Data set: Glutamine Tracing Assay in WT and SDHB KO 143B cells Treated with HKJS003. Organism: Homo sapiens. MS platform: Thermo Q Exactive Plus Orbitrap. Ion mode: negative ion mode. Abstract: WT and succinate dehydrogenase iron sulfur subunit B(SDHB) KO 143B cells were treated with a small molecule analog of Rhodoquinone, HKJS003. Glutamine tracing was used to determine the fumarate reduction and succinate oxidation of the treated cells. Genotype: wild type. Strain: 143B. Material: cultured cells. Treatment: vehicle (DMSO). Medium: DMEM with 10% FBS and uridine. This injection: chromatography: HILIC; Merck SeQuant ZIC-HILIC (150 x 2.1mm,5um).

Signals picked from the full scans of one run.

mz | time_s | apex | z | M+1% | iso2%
216.089 | 536 | 5.9e5 | - | - | -
171.006 | 540 | 9.3e5 | - | - | -
106.040 | 544 | 1.2e7 | - | - | -
152.046 | 544 | 4.0e6 | - | - | -
426.023 | 544 | 7.1e5 | - | - | -
147.029 | 546 | 1.5e6 | 1 | 17 | 19
134.048 | 547 | 1.8e6 | - | - | -
210.028 | 547 | 1.4e6 | - | - | -
117.018 | 547 | 1.2e6 | 1 | 8 | -
150.039 | 547 | 9.2e5 | - | - | -
121.032 | 547 | 9.0e5 | - | - | -
129.018 | 547 | 5.3e5 | - | - | -
606.076 | 550 | 3.3e7 | - | - | -
607.074 | 550 | 2.3e7 | 1 | 24 | 12
157.122 | 550 | 5.0e6 | - | - | -
302.534 | 550 | 1.7e6 | 2 | 44 | -
168.990 | 554 | 2.0e6 | - | - | -
268.916 | 555 | 4.4e6 | - | - | -
338.989 | 556 | 1.2e6 | 1 | 7 | 4
145.013 | 560 | 2.6e6 | 1 | 19 | 17
148.023 | 560 | 1.7e6 | - | - | -
150.030 | 562 | 8.3e6 | - | - | -
105.037 | 562 | 4.2e6 | - | - | -
101.023 | 562 | 1.9e6 | - | - | -
104.033 | 562 | 8.4e5 | - | - | -
280.142 | 563 | 7.9e5 | 1 | 5 | -
275.125 | 564 | 1.8e6 | 1 | 14 | 3
137.026 | 566 | 5.2e5 | - | - | -
116.927 | 567 | 5.4e6 | - | - | -
194.905 | 567 | 3.8e6 | - | - | -
195.905 | 567 | 6.2e5 | - | - | -
117.928 | 567 | 5.8e5 | - | - | -
272.884 | 569 | 5.7e5 | - | - | -
106.040 | 570 | 1.8e7 | - | - | -
109.040 | 570 | 4.7e6 | 1 | 6 | -
83.024 | 570 | 3.9e6 | 1 | 2 | -
82.029 | 570 | 1.7e6 | - | - | -
136.051 | 570 | 1.6e6 | - | - | -
135.020 | 570 | 1.6e6 | - | - | -
98.023 | 570 | 1.3e6 | - | - | -
108.019 | 570 | 1.2e6 | - | - | -
124.051 | 570 | 1.1e6 | - | - | -
150.066 | 570 | 1.1e6 | - | - | -
90.008 | 570 | 1.1e6 | - | - | -
229.012 | 570 | 9.9e5 | - | - | -
94.003 | 570 | 6.0e5 | - | - | -
117.020 | 570 | 5.1e5 | - | - | -
78.958 | 572 | 2.9e6 | - | - | -
96.968 | 573 | 1.2e7 | - | - | -
119.016 | 573 | 1.8e6 | - | - | -
78.958 | 574 | 1.2e7 | - | - | -
117.009 | 574 | 7.5e5 | - | - | -
135.020 | 576 | 8.9e6 | - | - | -
134.017 | 576 | 4.5e6 | - | - | -
333.060 | 577 | 2.3e6 | 1 | 9 | 3
157.122 | 579 | 5.1e6 | - | - | -
259.023 | 579 | 2.2e6 | 1 | 8 | 3
133.013 | 580 | 4.0e7 | 1 | 13 | 27
96.968 | 580 | 3.8e7 | - | - | -
137.027 | 580 | 3.7e7 | - | - | -
78.958 | 580 | 1.7e7 | - | - | -
136.023 | 580 | 1.1e7 | - | - | -
194.946 | 580 | 7.2e6 | - | - | -
176.935 | 580 | 5.3e6 | - | - | -
115.003 | 580 | 4.2e6 | 1 | 14 | 26
221.060 | 580 | 4.2e6 | 1 | 8 | 4
119.016 | 580 | 4.2e6 | - | - | -
118.013 | 580 | 1.2e6 | - | - | -
414.846 | 580 | 7.2e5 | 1 | 5 | 3
292.924 | 582 | 1.2e6 | - | - | -
168.990 | 583 | 4.5e6 | 1 | 4 | -
115.075 | 583 | 1.3e6 | - | - | -
136.051 | 583 | 1.3e6 | - | - | -
128.034 | 584 | 4.2e6 | - | - | -
134.048 | 584 | 1.4e6 | - | - | -
96.968 | 586 | 3.0e7 | - | - | -
80.964 | 586 | 5.9e5 | - | - | -
268.916 | 586 | 9.9e5 | - | - | -
179.055 | 587 | 2.4e6 | 1 | 8 | -
314.906 | 587 | 6.1e5 | - | - | -
216.928 | 587 | 5.7e5 | - | - | -
334.880 | 588 | 5.7e5 | 1 | 8 | -
178.884 | 589 | 1.7e6 | - | - | -
197.894 | 589 | 1.0e6 | 1 | 12 | -
254.913 | 589 | 7.4e5 | - | - | -
106.040 | 590 | 1.5e7 | - | - | -
78.958 | 590 | 1.3e7 | - | - | -
196.894 | 592 | 7.7e6 | - | - | -
115.075 | 592 | 1.3e6 | - | - | -
107.035 | 595 | 8.4e6 | - | - | -
122.035 | 595 | 2.0e6 | - | - | -
134.035 | 595 | 1.7e6 | - | - | -
107.024 | 595 | 1.2e6 | - | - | -
108.019 | 595 | 9.7e5 | - | - | -
505.989 | 597 | 3.9e6 | 1 | 18 | -
527.958 | 598 | 5.5e5 | 1 | 32 | 22
565.049 | 599 | 1.4e7 | 1 | 19 | 5
78.958 | 599 | 5.7e6 | - | - | -
128.034 | 599 | 4.0e6 | - | - | -
118.040 | 599 | 1.8e6 | - | - | -
